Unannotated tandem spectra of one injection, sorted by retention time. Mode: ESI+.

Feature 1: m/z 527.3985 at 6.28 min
| mass/charge | norm. int. |
| :-: | :-: |
| 133.0844 | 4 |
| 227.2000 | 100 |
| 228.2035 | 16 |
| 509.3671 | 17 |
| 510.3712 | 5 |
| 527.3987 | 5 |

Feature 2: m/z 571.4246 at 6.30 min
| mass/charge | norm. int. |
| :-: | :-: |
| 89.0590 | 4 |
| 133.0847 | 4 |
| 227.1999 | 100 |
| 228.2036 | 14 |
| 553.3952 | 16 |
| 554.3994 | 5 |
| 571.4246 | 11 |

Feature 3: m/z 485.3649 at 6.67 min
| mass/charge | norm. int. |
| :-: | :-: |
| 81.0695 | 8 |
| 89.0590 | 7 |
| 97.0985 | 6 |
| 102.0659 | 6 |
| 151.0932 | 6 |
| 167.0919 | 6 |
| 177.1135 | 7 |
| 198.1207 | 6 |
| 296.2040 | 7 |
| 321.2753 | 13 |
| 322.2753 | 8 |
| 331.2365 | 7 |
| 363.2841 | 8 |
| 423.1424 | 6 |
| 429.3193 | 6 |
| 465.3777 | 6 |
| 483.2834 | 13 |
| 485.3601 | 100 |

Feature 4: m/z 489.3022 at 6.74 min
| mass/charge | norm. int. |
| :-: | :-: |
| 89.0585 | 10 |
| 95.0836 | 9 |
| 121.1012 | 4 |
| 123.1138 | 4 |
| 133.0841 | 13 |
| 166.0877 | 4 |
| 177.1116 | 6 |
| 188.1020 | 5 |
| 233.2222 | 7 |
| 254.1424 | 4 |
| 255.2308 | 100 |
| 256.2339 | 20 |
| 273.2533 | 5 |
| 293.2419 | 5 |
| 353.2728 | 4 |
| 413.2863 | 4 |
| 487.3591 | 52 |
| 489.3048 | 83 |

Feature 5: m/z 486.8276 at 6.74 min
| mass/charge | norm. int. |
| :-: | :-: |
| 89.0569 | 7 |
| 95.0850 | 6 |
| 117.0884 | 4 |
| 133.0841 | 14 |
| 163.1471 | 4 |
| 177.1078 | 7 |
| 188.0998 | 10 |
| 211.2038 | 8 |
| 215.1268 | 4 |
| 221.1446 | 7 |
| 232.1364 | 6 |
| 233.2288 | 4 |
| 255.2321 | 100 |
| 256.2378 | 22 |
| 289.2517 | 6 |
| 298.1739 | 5 |
| 478.3142 | 6 |
| 485.3000 | 8 |

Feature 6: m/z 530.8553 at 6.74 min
| mass/charge | norm. int. |
| :-: | :-: |
| 80.9518 | 5 |
| 89.0597 | 13 |
| 133.0849 | 10 |
| 177.1084 | 11 |
| 232.1337 | 9 |
| 239.1512 | 7 |
| 243.1530 | 5 |
| 254.1475 | 5 |
| 255.2301 | 100 |
| 256.2348 | 20 |
| 485.3004 | 6 |
| 513.2603 | 5 |
| 520.3447 | 5 |
| 522.3517 | 5 |
| 522.8420 | 6 |
| 528.3569 | 6 |
| 529.3304 | 32 |
| 530.8498 | 24 |

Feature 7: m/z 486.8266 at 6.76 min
| mass/charge | norm. int. |
| :-: | :-: |
| 89.0577 | 12 |
| 95.0843 | 4 |
| 115.0760 | 4 |
| 133.0846 | 9 |
| 166.0909 | 6 |
| 188.1045 | 5 |
| 211.2041 | 6 |
| 255.2300 | 100 |
| 256.2347 | 10 |
| 257.2390 | 3 |
| 478.8088 | 4 |
| 485.3014 | 12 |

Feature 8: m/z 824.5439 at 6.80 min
| mass/charge | norm. int. |
| :-: | :-: |
| 255.2307 | 3 |
| 256.2354 | 3 |
| 595.3323 | 2 |
| 820.5933 | 3 |
| 824.5435 | 100 |

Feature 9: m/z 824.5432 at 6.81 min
| mass/charge | norm. int. |
| :-: | :-: |
| 255.2331 | 3 |
| 256.2367 | 2 |
| 257.2376 | 1 |
| 595.3262 | 2 |
| 820.5917 | 3 |
| 824.5439 | 100 |

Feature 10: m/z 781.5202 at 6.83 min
| mass/charge | norm. int. |
| :-: | :-: |
| 779.5142 | 100 |
| 781.5207 | 10 |

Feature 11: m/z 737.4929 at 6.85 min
| mass/charge | norm. int. |
| :-: | :-: |
| 735.4871 | 100 |
| 737.4926 | 11 |

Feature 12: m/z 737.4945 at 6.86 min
| mass/charge | norm. int. |
| :-: | :-: |
| 735.4880 | 100 |
| 737.4940 | 10 |

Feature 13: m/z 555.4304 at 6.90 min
| mass/charge | norm. int. |
| :-: | :-: |
| 255.2310 | 100 |
| 256.2349 | 18 |
| 537.3992 | 17 |
| 538.4033 | 4 |
| 555.4297 | 7 |

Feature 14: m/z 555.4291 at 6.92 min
| mass/charge | norm. int. |
| :-: | :-: |
| 255.2313 | 100 |
| 256.2352 | 19 |
| 537.3991 | 15 |
| 538.4021 | 6 |
| 555.4274 | 7 |

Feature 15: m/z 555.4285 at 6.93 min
| mass/charge | norm. int. |
| :-: | :-: |
| 255.2311 | 100 |
| 256.2349 | 17 |
| 537.3991 | 16 |
| 538.4045 | 6 |
| 555.4271 | 6 |

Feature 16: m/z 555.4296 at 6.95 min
| mass/charge | norm. int. |
| :-: | :-: |
| 133.0851 | 4 |
| 255.2312 | 100 |
| 256.2353 | 14 |
| 537.3992 | 18 |
| 538.4032 | 6 |
| 555.4287 | 8 |

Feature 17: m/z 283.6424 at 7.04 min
| mass/charge | norm. int. |
| :-: | :-: |
| 123.1182 | 10 |
| 135.1098 | 9 |
| 135.1497 | 11 |
| 167.1275 | 10 |
| 196.0961 | 10 |
| 199.0759 | 11 |
| 209.1123 | 10 |
| 223.1238 | 27 |
| 230.1288 | 44 |
| 232.1297 | 10 |
| 239.1183 | 20 |
| 244.1383 | 13 |
| 251.1405 | 17 |
| 253.1323 | 100 |
| 255.0995 | 10 |
| 259.8955 | 16 |
| 265.1306 | 30 |
| 266.1331 | 11 |

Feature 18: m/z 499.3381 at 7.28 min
| mass/charge | norm. int. |
| :-: | :-: |
| 83.0812 | 2 |
| 111.1141 | 2 |
| 117.0856 | 2 |
| 133.0853 | 3 |
| 163.0732 | 3 |
| 244.1589 | 2 |
| 260.2448 | 2 |
| 261.2550 | 2 |
| 262.1487 | 2 |
| 329.2315 | 2 |
| 478.2665 | 3 |
| 479.3899 | 4 |
| 480.3871 | 6 |
| 483.4471 | 2 |
| 496.3474 | 3 |
| 497.1215 | 3 |
| 497.3350 | 4 |
| 499.3391 | 100 |

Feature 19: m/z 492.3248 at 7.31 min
| mass/charge | norm. int. |
| :-: | :-: |
| 133.0845 | 7 |
| 165.0907 | 11 |
| 171.1340 | 35 |
| 172.1400 | 7 |
| 177.1106 | 10 |
| 199.1285 | 6 |
| 229.1974 | 5 |
| 239.2363 | 13 |
| 255.2314 | 6 |
| 271.2092 | 6 |
| 283.2620 | 100 |
| 284.2654 | 25 |
| 285.2791 | 7 |
| 285.8041 | 7 |
| 459.3494 | 6 |
| 460.3654 | 6 |
| 479.3933 | 6 |
| 490.3908 | 44 |

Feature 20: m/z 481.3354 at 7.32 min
| mass/charge | norm. int. |
| :-: | :-: |
| 87.0411 | 6 |
| 89.0598 | 35 |
| 124.0799 | 6 |
| 133.0868 | 31 |
| 134.9402 | 5 |
| 149.0933 | 8 |
| 165.0887 | 5 |
| 177.1102 | 12 |
| 221.1368 | 7 |
| 269.2475 | 4 |
| 270.2536 | 6 |
| 283.1958 | 6 |
| 283.2619 | 100 |
| 284.2685 | 24 |
| 285.2694 | 5 |
| 443.3463 | 4 |
| 479.3291 | 8 |
| 479.3930 | 6 |

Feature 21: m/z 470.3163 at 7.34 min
| mass/charge | norm. int. |
| :-: | :-: |
| 83.0484 | 4 |
| 83.0831 | 9 |
| 89.0566 | 6 |
| 137.1254 | 4 |
| 141.0505 | 4 |
| 160.1131 | 4 |
| 166.0906 | 4 |
| 177.1095 | 7 |
| 187.1490 | 4 |
| 196.1252 | 5 |
| 239.2360 | 9 |
| 283.2620 | 100 |
| 284.2637 | 13 |
| 285.2664 | 5 |
| 286.2720 | 4 |
| 377.2115 | 5 |
| 460.3050 | 5 |
| 468.2948 | 7 |

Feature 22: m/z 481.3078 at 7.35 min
| mass/charge | norm. int. |
| :-: | :-: |
| 89.0594 | 12 |
| 133.0854 | 16 |
| 134.0883 | 3 |
| 177.1130 | 10 |
| 239.2347 | 4 |
| 283.2625 | 64 |
| 284.2653 | 13 |
| 285.2694 | 3 |
| 479.3019 | 2 |
| 479.3326 | 6 |
| 481.3067 | 100 |

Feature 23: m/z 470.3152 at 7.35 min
| mass/charge | norm. int. |
| :-: | :-: |
| 85.1021 | 3 |
| 133.0854 | 4 |
| 135.0798 | 4 |
| 166.0937 | 9 |
| 171.1357 | 5 |
| 177.1116 | 8 |
| 178.1106 | 4 |
| 188.1019 | 3 |
| 239.2401 | 6 |
| 242.2576 | 4 |
| 283.2620 | 100 |
| 284.2668 | 19 |
| 299.2678 | 4 |
| 331.2430 | 3 |
| 377.2021 | 4 |
| 441.2842 | 5 |
| 467.3295 | 4 |
| 470.3197 | 15 |

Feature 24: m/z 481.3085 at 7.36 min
| mass/charge | norm. int. |
| :-: | :-: |
| 89.0594 | 11 |
| 133.0853 | 8 |
| 155.0986 | 2 |
| 166.0883 | 3 |
| 177.1109 | 9 |
| 221.1337 | 3 |
| 239.2336 | 3 |
| 265.1649 | 3 |
| 283.2629 | 53 |
| 284.2649 | 13 |
| 285.2700 | 2 |
| 479.3347 | 3 |
| 481.3060 | 100 |

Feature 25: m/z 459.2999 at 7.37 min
| mass/charge | norm. int. |
| :-: | :-: |
| 87.0417 | 6 |
| 89.0582 | 25 |
| 95.0849 | 6 |
| 133.0853 | 26 |
| 144.0854 | 3 |
| 151.1490 | 3 |
| 165.0893 | 8 |
| 177.1107 | 12 |
| 218.1306 | 4 |
| 283.2616 | 100 |
| 284.2678 | 24 |
| 361.2765 | 4 |
| 415.3474 | 5 |
| 441.3239 | 5 |
| 456.7965 | 3 |
| 457.2760 | 5 |
| 457.3567 | 24 |
| 459.2946 | 85 |

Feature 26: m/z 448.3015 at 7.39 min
| mass/charge | norm. int. |
| :-: | :-: |
| 95.0843 | 6 |
| 98.9824 | 4 |
| 109.1010 | 7 |
| 133.0818 | 4 |
| 166.0737 | 8 |
| 171.1335 | 16 |
| 182.0795 | 8 |
| 188.1020 | 5 |
| 237.2252 | 5 |
| 239.2390 | 5 |
| 240.2390 | 7 |
| 255.2325 | 6 |
| 268.2030 | 5 |
| 283.2617 | 100 |
| 284.2658 | 26 |
| 366.0383 | 5 |
| 410.4111 | 5 |
| 446.3667 | 5 |

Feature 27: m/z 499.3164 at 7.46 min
| mass/charge | norm. int. |
| :-: | :-: |
| 87.0417 | 7 |
| 119.0649 | 8 |
| 133.0863 | 10 |
| 137.0970 | 6 |
| 146.0934 | 6 |
| 150.1299 | 7 |
| 161.1256 | 7 |
| 261.2552 | 11 |
| 262.2658 | 10 |
| 263.1370 | 8 |
| 271.1538 | 6 |
| 283.2529 | 7 |
| 313.3066 | 8 |
| 401.3677 | 7 |
| 458.3267 | 10 |
| 481.8128 | 6 |
| 497.3334 | 16 |
| 499.3236 | 100 |

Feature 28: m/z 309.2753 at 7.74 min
| mass/charge | norm. int. |
| :-: | :-: |
| 83.0469 | 7 |
| 95.0864 | 8 |
| 99.0416 | 10 |
| 109.1022 | 6 |
| 113.0576 | 11 |
| 129.1003 | 9 |
| 202.8715 | 8 |
| 227.1455 | 8 |
| 233.1495 | 6 |
| 239.1805 | 12 |
| 249.0352 | 9 |
| 270.2798 | 28 |
| 274.0695 | 9 |
| 291.2609 | 8 |
| 307.2020 | 5 |
| 309.2766 | 100 |

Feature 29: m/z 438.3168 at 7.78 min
| mass/charge | norm. int. |
| :-: | :-: |
| 83.0470 | 9 |
| 98.9833 | 100 |
| 99.9864 | 8 |
| 125.0592 | 9 |
| 149.1343 | 10 |
| 165.0833 | 10 |
| 215.1805 | 9 |
| 216.0868 | 6 |
| 235.2364 | 6 |
| 296.9108 | 7 |
| 299.2926 | 7 |
| 337.1457 | 8 |
| 365.1945 | 7 |
| 418.3636 | 7 |
| 419.3240 | 7 |
| 421.3592 | 10 |
| 435.9662 | 12 |
| 436.3106 | 11 |

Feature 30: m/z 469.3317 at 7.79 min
| mass/charge | norm. int. |
| :-: | :-: |
| 117.0678 | 5 |
| 126.0200 | 8 |
| 135.1187 | 7 |
| 177.1641 | 5 |
| 187.0363 | 88 |
| 188.0694 | 10 |
| 239.1484 | 5 |
| 303.1496 | 6 |
| 325.3703 | 5 |
| 346.7666 | 6 |
| 449.3291 | 5 |
| 453.3737 | 5 |
| 466.2990 | 9 |
| 466.5327 | 6 |
| 467.3117 | 17 |
| 467.4968 | 5 |
| 467.5465 | 16 |
| 469.3349 | 100 |

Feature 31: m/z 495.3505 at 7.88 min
| mass/charge | norm. int. |
| :-: | :-: |
| 87.0448 | 4 |
| 89.0597 | 18 |
| 124.0811 | 3 |
| 131.0689 | 4 |
| 133.0848 | 18 |
| 171.1371 | 5 |
| 177.1099 | 15 |
| 221.1370 | 3 |
| 267.2680 | 3 |
| 311.2940 | 100 |
| 312.2958 | 15 |
| 313.3015 | 3 |

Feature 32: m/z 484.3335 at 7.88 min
| mass/charge | norm. int. |
| :-: | :-: |
| 89.0585 | 6 |
| 108.0823 | 6 |
| 117.0899 | 8 |
| 144.0745 | 6 |
| 173.1496 | 8 |
| 210.1217 | 6 |
| 214.1577 | 10 |
| 258.1694 | 7 |
| 267.2614 | 10 |
| 311.2475 | 7 |
| 311.2937 | 100 |
| 312.2971 | 23 |
| 421.2421 | 6 |
| 457.3416 | 5 |
| 481.2648 | 8 |
| 481.3524 | 16 |
| 482.3447 | 6 |
| 482.3734 | 10 |

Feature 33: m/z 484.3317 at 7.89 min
| mass/charge | norm. int. |
| :-: | :-: |
| 81.0678 | 8 |
| 89.0596 | 7 |
| 102.8973 | 4 |
| 109.1000 | 5 |
| 112.1196 | 4 |
| 133.0852 | 13 |
| 144.0760 | 4 |
| 173.1548 | 7 |
| 177.1129 | 8 |
| 188.1031 | 10 |
| 221.1401 | 5 |
| 227.1994 | 5 |
| 267.2639 | 7 |
| 311.2932 | 100 |
| 312.2988 | 27 |
| 313.2978 | 5 |
| 481.2685 | 5 |
| 481.3409 | 5 |

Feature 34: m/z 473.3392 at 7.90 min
| mass/charge | norm. int. |
| :-: | :-: |
| 89.0591 | 20 |
| 133.0851 | 27 |
| 134.0877 | 3 |
| 171.1414 | 4 |
| 177.1125 | 10 |
| 221.1419 | 4 |
| 227.2029 | 5 |
| 309.2766 | 4 |
| 311.2939 | 100 |
| 312.2966 | 28 |
| 324.3267 | 3 |
| 471.3387 | 10 |

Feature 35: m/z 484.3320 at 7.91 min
| mass/charge | norm. int. |
| :-: | :-: |
| 89.0596 | 7 |
| 90.0616 | 3 |
| 95.0861 | 4 |
| 133.0850 | 5 |
| 137.1351 | 4 |
| 144.0755 | 4 |
| 166.0894 | 5 |
| 177.1025 | 3 |
| 254.1418 | 4 |
| 265.1648 | 3 |
| 267.2645 | 12 |
| 311.2946 | 100 |
| 312.2964 | 16 |
| 377.2192 | 3 |
| 481.3560 | 3 |
| 482.3582 | 5 |

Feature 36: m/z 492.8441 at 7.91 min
| mass/charge | norm. int. |
| :-: | :-: |
| 85.1014 | 5 |
| 89.0591 | 19 |
| 98.9861 | 8 |
| 102.0679 | 6 |
| 117.0901 | 3 |
| 131.0662 | 4 |
| 133.0843 | 17 |
| 171.1347 | 4 |
| 175.0901 | 4 |
| 177.1136 | 16 |
| 190.0889 | 5 |
| 221.1371 | 5 |
| 297.2731 | 8 |
| 310.2563 | 4 |
| 311.2942 | 100 |
| 312.2968 | 21 |
| 484.3136 | 6 |
| 491.3145 | 3 |

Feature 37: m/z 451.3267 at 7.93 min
| mass/charge | norm. int. |
| :-: | :-: |
| 89.0593 | 47 |
| 95.0868 | 5 |
| 109.0990 | 7 |
| 111.1143 | 8 |
| 132.1002 | 5 |
| 133.0851 | 48 |
| 134.0885 | 6 |
| 171.1358 | 10 |
| 177.1112 | 8 |
| 183.1683 | 5 |
| 210.9922 | 5 |
| 227.1862 | 6 |
| 267.2683 | 8 |
| 311.2491 | 11 |
| 311.2945 | 100 |
| 312.2970 | 38 |
| 318.1994 | 6 |
| 415.2545 | 5 |

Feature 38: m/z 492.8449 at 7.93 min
| mass/charge | norm. int. |
| :-: | :-: |
| 89.0571 | 10 |
| 121.0999 | 4 |
| 123.1156 | 4 |
| 133.0841 | 23 |
| 177.1061 | 4 |
| 221.1403 | 6 |
| 239.1439 | 3 |
| 267.2697 | 5 |
| 297.2787 | 6 |
| 311.2953 | 100 |
| 312.2942 | 20 |
| 351.1951 | 5 |
| 422.1561 | 3 |
| 484.8511 | 3 |
| 490.2687 | 3 |

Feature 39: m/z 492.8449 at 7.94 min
| mass/charge | norm. int. |
| :-: | :-: |
| 85.1001 | 5 |
| 87.0461 | 7 |
| 89.0579 | 24 |
| 117.0531 | 6 |
| 133.0825 | 27 |
| 155.0114 | 5 |
| 175.0979 | 5 |
| 177.1055 | 14 |
| 188.1013 | 7 |
| 190.9903 | 6 |
| 283.1794 | 6 |
| 297.2731 | 5 |
| 311.2938 | 100 |
| 312.2598 | 5 |
| 312.3018 | 28 |
| 432.2686 | 10 |
| 443.2852 | 9 |
| 484.8487 | 6 |

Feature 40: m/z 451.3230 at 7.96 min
| mass/charge | norm. int. |
| :-: | :-: |
| 89.0583 | 6 |
| 95.0851 | 8 |
| 102.0662 | 9 |
| 133.0845 | 29 |
| 151.0936 | 7 |
| 168.1058 | 9 |
| 171.1335 | 8 |
| 175.0875 | 8 |
| 177.1138 | 19 |
| 179.1105 | 7 |
| 183.1794 | 17 |
| 187.0366 | 7 |
| 204.9891 | 9 |
| 227.1950 | 9 |
| 263.1576 | 6 |
| 277.1998 | 8 |
| 311.2964 | 100 |
| 313.3002 | 12 |

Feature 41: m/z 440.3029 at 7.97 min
| mass/charge | norm. int. |
| :-: | :-: |
| 81.0674 | 46 |
| 125.1330 | 52 |
| 131.0820 | 43 |
| 177.1622 | 38 |
| 185.1303 | 32 |
| 217.1308 | 41 |
| 239.1360 | 33 |
| 263.2033 | 43 |
| 265.1725 | 38 |
| 267.2740 | 84 |
| 286.1300 | 41 |
| 305.2766 | 27 |
| 311.3036 | 100 |
| 312.2976 | 71 |
| 313.2694 | 28 |
| 316.9976 | 28 |
| 342.8551 | 33 |
| 438.2172 | 51 |

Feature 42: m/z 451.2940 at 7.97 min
| mass/charge | norm. int. |
| :-: | :-: |
| 89.0603 | 45 |
| 98.9830 | 7 |
| 122.0358 | 10 |
| 133.0844 | 29 |
| 142.0911 | 6 |
| 177.1124 | 22 |
| 199.8894 | 6 |
| 256.2332 | 7 |
| 267.2638 | 9 |
| 304.2363 | 7 |
| 305.3026 | 8 |
| 311.2930 | 100 |
| 312.2958 | 40 |
| 313.2993 | 13 |
| 373.3043 | 7 |
| 431.3547 | 8 |
| 433.2894 | 13 |
| 451.2966 | 33 |

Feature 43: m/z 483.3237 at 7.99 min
| mass/charge | norm. int. |
| :-: | :-: |
| 81.0689 | 6 |
| 87.0439 | 6 |
| 126.0239 | 6 |
| 194.1431 | 9 |
| 283.2273 | 5 |
| 283.2614 | 5 |
| 289.2420 | 7 |
| 312.2949 | 10 |
| 314.2740 | 5 |
| 389.3255 | 6 |
| 409.7464 | 7 |
| 444.3353 | 6 |
| 463.4280 | 6 |
| 480.9586 | 5 |
| 481.2502 | 6 |
| 481.3407 | 7 |
| 481.5520 | 9 |
| 483.3285 | 100 |

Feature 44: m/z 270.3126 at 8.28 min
| mass/charge | norm. int. |
| :-: | :-: |
| 111.1092 | 6 |
| 157.0744 | 6 |
| 163.1122 | 6 |
| 180.0735 | 4 |
| 270.3145 | 100 |

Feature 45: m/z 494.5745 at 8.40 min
| mass/charge | norm. int. |
| :-: | :-: |
| 98.9834 | 32 |
| 117.0887 | 15 |
| 175.1309 | 7 |
| 181.1261 | 8 |
| 267.1848 | 9 |
| 324.2788 | 7 |
| 325.2838 | 6 |
| 325.3141 | 8 |
| 373.1724 | 7 |
| 395.2873 | 8 |
| 417.2492 | 7 |
| 421.3857 | 6 |
| 436.3554 | 12 |
| 457.6638 | 6 |
| 459.2083 | 6 |
| 460.3892 | 7 |
| 476.4439 | 10 |
| 494.5686 | 100 |

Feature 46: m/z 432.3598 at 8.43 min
| mass/charge | norm. int. |
| :-: | :-: |
| 95.0873 | 5 |
| 98.9828 | 59 |
| 110.1022 | 6 |
| 151.0755 | 11 |
| 152.0804 | 8 |
| 164.0814 | 13 |
| 165.0884 | 53 |
| 166.0943 | 20 |
| 167.0930 | 5 |
| 189.0921 | 5 |
| 190.0944 | 5 |
| 191.1056 | 100 |
| 192.1095 | 14 |
| 213.0027 | 5 |
| 414.3496 | 11 |
| 415.3515 | 5 |
| 430.3817 | 5 |
| 432.3581 | 84 |

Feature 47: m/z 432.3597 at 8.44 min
| mass/charge | norm. int. |
| :-: | :-: |
| 98.9836 | 69 |
| 109.0995 | 10 |
| 135.0802 | 10 |
| 163.1107 | 10 |
| 164.0817 | 33 |
| 165.0913 | 54 |
| 166.0934 | 26 |
| 167.0693 | 8 |
| 189.0921 | 8 |
| 191.1051 | 95 |
| 229.0036 | 7 |
| 247.0151 | 8 |
| 295.3020 | 7 |
| 310.2950 | 6 |
| 414.3510 | 10 |
| 415.3379 | 7 |
| 415.3617 | 11 |
| 432.3578 | 100 |

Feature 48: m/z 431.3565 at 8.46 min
| mass/charge | norm. int. |
| :-: | :-: |
| 98.9860 | 5 |
| 125.1285 | 5 |
| 137.0961 | 6 |
| 150.0676 | 6 |
| 152.0836 | 8 |
| 164.0832 | 11 |
| 165.0898 | 100 |
| 166.0911 | 13 |
| 177.0913 | 7 |
| 179.1080 | 6 |
| 189.0886 | 17 |
| 191.1052 | 38 |
| 192.1100 | 9 |
| 205.1217 | 15 |
| 207.1020 | 6 |
| 263.1518 | 5 |
| 429.3749 | 12 |
| 431.3538 | 25 |

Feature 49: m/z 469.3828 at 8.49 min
| mass/charge | norm. int. |
| :-: | :-: |
| 79.0523 | 3 |
| 85.0993 | 4 |
| 122.1021 | 4 |
| 126.0219 | 11 |
| 168.0948 | 4 |
| 177.1217 | 4 |
| 206.0649 | 3 |
| 214.1641 | 4 |
| 229.1899 | 3 |
| 259.2401 | 3 |
| 466.2944 | 8 |
| 466.3880 | 6 |
| 466.4673 | 4 |
| 466.5325 | 21 |
| 467.2989 | 5 |
| 467.3382 | 38 |
| 467.5345 | 6 |
| 469.3872 | 100 |

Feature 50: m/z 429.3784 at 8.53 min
| mass/charge | norm. int. |
| :-: | :-: |
| 165.0900 | 100 |
| 166.0940 | 10 |
| 205.1212 | 6 |
| 411.3591 | 5 |
| 427.3568 | 11 |

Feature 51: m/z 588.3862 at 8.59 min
| mass/charge | norm. int. |
| :-: | :-: |
| 87.0427 | 9 |
| 117.0671 | 9 |
| 173.1519 | 7 |
| 219.2213 | 8 |
| 221.1367 | 8 |
| 227.1995 | 100 |
| 228.2069 | 20 |
| 289.8680 | 7 |
| 311.2863 | 9 |
| 334.2340 | 10 |
| 345.3475 | 9 |
| 352.2460 | 11 |
| 509.3842 | 7 |
| 585.3929 | 8 |
| 585.4406 | 9 |
| 585.9093 | 15 |
| 586.4111 | 19 |
| 588.3863 | 100 |

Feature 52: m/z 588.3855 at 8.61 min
| mass/charge | norm. int. |
| :-: | :-: |
| 87.0433 | 12 |
| 115.1097 | 10 |
| 117.0881 | 16 |
| 175.1306 | 8 |
| 198.1458 | 5 |
| 199.1772 | 5 |
| 227.2005 | 57 |
| 228.2041 | 9 |
| 233.1783 | 5 |
| 309.2850 | 6 |
| 311.2913 | 14 |
| 334.2396 | 6 |
| 352.2525 | 10 |
| 366.2630 | 8 |
| 405.3734 | 7 |
| 585.8994 | 11 |
| 586.4114 | 13 |
| 588.3855 | 100 |

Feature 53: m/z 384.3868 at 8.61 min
| mass/charge | norm. int. |
| :-: | :-: |
| 86.0965 | 8 |
| 87.0434 | 8 |
| 89.0418 | 6 |
| 95.0876 | 8 |
| 107.0840 | 6 |
| 115.0516 | 6 |
| 125.1340 | 8 |
| 149.1319 | 8 |
| 260.2162 | 7 |
| 266.2216 | 6 |
| 321.3280 | 6 |
| 337.8961 | 7 |
| 338.3318 | 7 |
| 339.3411 | 15 |
| 366.3731 | 17 |
| 367.3331 | 9 |
| 382.3309 | 8 |
| 384.3824 | 100 |

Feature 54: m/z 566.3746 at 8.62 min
| mass/charge | norm. int. |
| :-: | :-: |
| 109.0963 | 5 |
| 165.0901 | 13 |
| 227.1982 | 41 |
| 228.2031 | 4 |
| 247.2495 | 5 |
| 255.2271 | 4 |
| 282.2779 | 14 |
| 283.2631 | 5 |
| 309.3323 | 4 |
| 310.3031 | 8 |
| 311.2942 | 8 |
| 319.1601 | 4 |
| 397.7807 | 4 |
| 563.3707 | 7 |
| 563.8902 | 10 |
| 564.2877 | 5 |
| 564.4676 | 9 |
| 566.3712 | 100 |

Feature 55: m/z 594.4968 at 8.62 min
| mass/charge | norm. int. |
| :-: | :-: |
| 87.0426 | 6 |
| 117.0901 | 6 |
| 188.9995 | 5 |
| 279.2236 | 5 |
| 295.2334 | 5 |
| 298.2318 | 4 |
| 310.3086 | 15 |
| 311.3109 | 8 |
| 327.3448 | 6 |
| 339.3252 | 100 |
| 340.3282 | 19 |
| 341.3382 | 5 |
| 423.2195 | 4 |
| 577.4691 | 21 |
| 578.4846 | 10 |
| 591.4285 | 10 |
| 592.4282 | 5 |
| 594.4914 | 14 |

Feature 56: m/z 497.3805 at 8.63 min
| mass/charge | norm. int. |
| :-: | :-: |
| 93.0661 | 6 |
| 123.9627 | 5 |
| 142.0675 | 8 |
| 153.0069 | 8 |
| 157.0981 | 7 |
| 160.0822 | 9 |
| 161.0763 | 7 |
| 177.1146 | 11 |
| 227.1975 | 5 |
| 231.1738 | 7 |
| 261.1636 | 12 |
| 265.7984 | 6 |
| 289.2483 | 7 |
| 375.3617 | 5 |
| 494.5692 | 67 |
| 495.3644 | 14 |
| 495.5682 | 35 |
| 497.3837 | 100 |

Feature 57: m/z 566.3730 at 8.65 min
| mass/charge | norm. int. |
| :-: | :-: |
| 117.0904 | 12 |
| 165.0906 | 20 |
| 199.1735 | 6 |
| 227.2026 | 35 |
| 265.2547 | 12 |
| 282.2781 | 21 |
| 283.2672 | 9 |
| 284.2698 | 7 |
| 301.1987 | 6 |
| 310.3084 | 25 |
| 311.2889 | 6 |
| 333.1888 | 7 |
| 391.3275 | 6 |
| 547.5256 | 7 |
| 563.3669 | 12 |
| 563.4909 | 8 |
| 564.3630 | 7 |
| 566.3737 | 100 |

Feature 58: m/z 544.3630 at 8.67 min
| mass/charge | norm. int. |
| :-: | :-: |
| 87.0435 | 15 |
| 89.0574 | 9 |
| 117.0878 | 11 |
| 147.1212 | 7 |
| 163.0754 | 8 |
| 165.0923 | 26 |
| 171.1217 | 7 |
| 184.9274 | 10 |
| 185.1339 | 7 |
| 189.1231 | 9 |
| 227.1994 | 64 |
| 256.2590 | 7 |
| 270.2722 | 11 |
| 433.3929 | 7 |
| 480.0732 | 9 |
| 541.4147 | 10 |
| 542.5241 | 8 |
| 544.3596 | 100 |

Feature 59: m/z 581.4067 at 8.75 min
| mass/charge | norm. int. |
| :-: | :-: |
| 81.0700 | 3 |
| 83.0848 | 4 |
| 115.0744 | 6 |
| 145.1058 | 3 |
| 153.0445 | 3 |
| 165.0905 | 100 |
| 166.0951 | 5 |
| 429.3736 | 11 |
| 478.3938 | 4 |
| 481.3455 | 4 |
| 560.4677 | 7 |
| 561.4796 | 9 |
| 562.4898 | 4 |
| 578.4796 | 4 |
| 579.3736 | 4 |
| 579.4186 | 3 |

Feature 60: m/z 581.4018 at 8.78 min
| mass/charge | norm. int. |
| :-: | :-: |
| 83.0839 | 6 |
| 95.0831 | 6 |
| 132.1562 | 5 |
| 143.0875 | 5 |
| 165.0888 | 100 |
| 166.0943 | 28 |
| 177.0911 | 6 |
| 179.1031 | 7 |
| 264.2614 | 9 |
| 282.2799 | 11 |
| 298.2627 | 6 |
| 429.3653 | 7 |
| 546.5392 | 10 |
| 559.4914 | 5 |
| 561.4829 | 8 |
| 564.5314 | 10 |
| 578.4770 | 5 |
| 579.5096 | 7 |

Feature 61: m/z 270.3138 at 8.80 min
| mass/charge | norm. int. |
| :-: | :-: |
| 151.1470 | 7 |
| 270.3158 | 100 |

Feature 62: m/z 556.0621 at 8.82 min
| mass/charge | norm. int. |
| :-: | :-: |
| 79.0516 | 6 |
| 81.0302 | 8 |
| 87.0444 | 15 |
| 115.0706 | 9 |
| 119.0836 | 10 |
| 133.0837 | 8 |
| 165.0910 | 10 |
| 166.1359 | 8 |
| 175.1330 | 11 |
| 186.1249 | 12 |
| 221.1624 | 10 |
| 227.1991 | 8 |
| 291.2208 | 8 |
| 537.5197 | 8 |
| 545.3818 | 13 |
| 553.3387 | 9 |
| 553.4129 | 100 |
| 554.4153 | 53 |

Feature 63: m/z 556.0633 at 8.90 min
| mass/charge | norm. int. |
| :-: | :-: |
| 117.0893 | 34 |
| 135.1207 | 57 |
| 165.0880 | 40 |
| 166.1255 | 30 |
| 175.1361 | 61 |
| 186.1264 | 73 |
| 215.1390 | 35 |
| 227.1923 | 44 |
| 233.1754 | 100 |
| 244.1684 | 63 |
| 291.2141 | 58 |
| 359.7413 | 40 |
| 429.2806 | 33 |
| 447.3038 | 33 |
| 536.5135 | 35 |
| 553.3536 | 47 |
| 553.4537 | 48 |
| 554.4215 | 36 |

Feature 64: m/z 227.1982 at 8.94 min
| mass/charge | norm. int. |
| :-: | :-: |
| 110.1002 | 10 |
| 125.1292 | 14 |
| 127.9743 | 10 |
| 146.0970 | 9 |
| 227.1993 | 100 |

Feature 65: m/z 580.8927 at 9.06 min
| mass/charge | norm. int. |
| :-: | :-: |
| 81.0297 | 40 |
| 117.0894 | 27 |
| 121.1009 | 23 |
| 175.1311 | 26 |
| 179.1504 | 26 |
| 186.1212 | 19 |
| 215.1418 | 25 |
| 255.2315 | 20 |
| 256.2379 | 21 |
| 277.2113 | 27 |
| 283.2552 | 30 |
| 284.2959 | 33 |
| 291.2145 | 19 |
| 299.3008 | 26 |
| 313.2882 | 28 |
| 360.2563 | 24 |
| 562.4882 | 20 |
| 580.8881 | 100 |

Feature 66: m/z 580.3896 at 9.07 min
| mass/charge | norm. int. |
| :-: | :-: |
| 81.0294 | 14 |
| 117.0917 | 38 |
| 118.0929 | 11 |
| 137.1344 | 10 |
| 175.1324 | 13 |
| 227.1988 | 18 |
| 233.1744 | 10 |
| 255.2328 | 15 |
| 256.2328 | 11 |
| 295.2226 | 24 |
| 296.2268 | 14 |
| 302.2161 | 11 |
| 409.2750 | 9 |
| 560.4700 | 16 |
| 561.4908 | 15 |
| 562.4908 | 8 |
| 577.4796 | 9 |
| 580.3863 | 100 |

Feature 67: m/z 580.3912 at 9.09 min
| mass/charge | norm. int. |
| :-: | :-: |
| 81.0287 | 12 |
| 97.1002 | 12 |
| 140.1241 | 11 |
| 215.1354 | 10 |
| 227.2003 | 31 |
| 242.1801 | 9 |
| 247.8318 | 10 |
| 255.2301 | 26 |
| 277.2168 | 27 |
| 280.2642 | 11 |
| 296.2213 | 17 |
| 310.3127 | 14 |
| 324.2931 | 11 |
| 438.2937 | 9 |
| 560.4893 | 10 |
| 565.5476 | 10 |
| 578.4122 | 16 |
| 580.3849 | 100 |

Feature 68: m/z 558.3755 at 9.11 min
| mass/charge | norm. int. |
| :-: | :-: |
| 87.0424 | 23 |
| 108.0893 | 15 |
| 124.0848 | 37 |
| 125.1289 | 11 |
| 165.0871 | 47 |
| 175.1140 | 11 |
| 175.1441 | 11 |
| 193.1280 | 12 |
| 210.1907 | 12 |
| 213.0642 | 11 |
| 255.2276 | 40 |
| 504.3271 | 15 |
| 512.4405 | 13 |
| 515.3178 | 20 |
| 516.3238 | 19 |
| 556.3574 | 26 |
| 556.3990 | 21 |
| 558.3723 | 100 |

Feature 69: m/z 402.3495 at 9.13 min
| mass/charge | norm. int. |
| :-: | :-: |
| 109.0700 | 2 |
| 111.1148 | 3 |
| 124.0480 | 3 |
| 136.0525 | 12 |
| 137.0573 | 21 |
| 138.0660 | 12 |
| 150.0665 | 2 |
| 151.1129 | 2 |
| 154.0591 | 2 |
| 159.0805 | 3 |
| 161.9246 | 2 |
| 177.0929 | 14 |
| 191.1041 | 5 |
| 219.1445 | 2 |
| 255.2300 | 2 |
| 274.2655 | 2 |
| 400.2521 | 5 |
| 402.3481 | 100 |

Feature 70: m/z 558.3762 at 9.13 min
| mass/charge | norm. int. |
| :-: | :-: |
| 87.0428 | 14 |
| 124.0838 | 49 |
| 125.0929 | 10 |
| 145.0847 | 9 |
| 165.0901 | 31 |
| 202.1628 | 9 |
| 205.0981 | 11 |
| 229.2011 | 11 |
| 243.1535 | 9 |
| 255.2336 | 22 |
| 261.2191 | 9 |
| 363.2528 | 18 |
| 515.3207 | 12 |
| 544.4653 | 9 |
| 555.5460 | 10 |
| 556.4077 | 17 |
| 556.4870 | 9 |
| 558.3796 | 100 |

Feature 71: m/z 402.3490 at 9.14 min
| mass/charge | norm. int. |
| :-: | :-: |
| 111.1185 | 1 |
| 121.0649 | 1 |
| 136.0510 | 9 |
| 137.0583 | 22 |
| 138.0647 | 9 |
| 149.0964 | 1 |
| 150.0685 | 3 |
| 163.0742 | 5 |
| 175.0742 | 1 |
| 177.0898 | 15 |
| 178.0931 | 2 |
| 191.1053 | 1 |
| 199.0782 | 1 |
| 250.1315 | 1 |
| 359.2930 | 1 |
| 400.2270 | 2 |
| 400.3101 | 2 |
| 402.3487 | 100 |

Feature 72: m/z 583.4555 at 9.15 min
| mass/charge | norm. int. |
| :-: | :-: |
| 81.0623 | 5 |
| 97.1047 | 5 |
| 101.0592 | 5 |
| 117.0878 | 10 |
| 127.0721 | 4 |
| 143.1416 | 5 |
| 175.0854 | 4 |
| 228.9436 | 5 |
| 233.1817 | 4 |
| 244.1668 | 6 |
| 263.2338 | 6 |
| 280.2635 | 5 |
| 283.2664 | 4 |
| 429.3909 | 4 |
| 566.5233 | 4 |
| 580.4219 | 4 |
| 581.4422 | 85 |
| 583.4531 | 100 |

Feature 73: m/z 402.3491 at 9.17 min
| mass/charge | norm. int. |
| :-: | :-: |
| 95.0837 | 2 |
| 105.0694 | 2 |
| 136.0509 | 15 |
| 137.0587 | 35 |
| 138.0658 | 18 |
| 149.0963 | 2 |
| 150.0667 | 2 |
| 151.0712 | 2 |
| 159.0779 | 3 |
| 161.1015 | 2 |
| 164.0714 | 2 |
| 177.0911 | 25 |
| 178.0952 | 5 |
| 192.1131 | 2 |
| 205.1161 | 2 |
| 206.1209 | 2 |
| 225.0771 | 2 |
| 402.3474 | 100 |

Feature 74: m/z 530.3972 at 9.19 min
| mass/charge | norm. int. |
| :-: | :-: |
| 136.0898 | 3 |
| 149.0963 | 4 |
| 164.0822 | 19 |
| 165.0902 | 44 |
| 166.0942 | 6 |
| 265.1074 | 22 |
| 430.3799 | 100 |
| 431.3431 | 4 |
| 431.3857 | 42 |
| 432.3894 | 9 |
| 510.4846 | 3 |

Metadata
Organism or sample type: Homo sapiens
MS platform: maXis
Study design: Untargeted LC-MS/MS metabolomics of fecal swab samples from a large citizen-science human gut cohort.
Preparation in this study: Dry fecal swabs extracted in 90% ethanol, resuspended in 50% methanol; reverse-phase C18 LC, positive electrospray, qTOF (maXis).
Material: feces
Extract: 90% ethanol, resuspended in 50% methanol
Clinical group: unhealthy (not otherwise specified)
Dataset: AmericanGut3K dataset
Tags: Fecal
MassIVE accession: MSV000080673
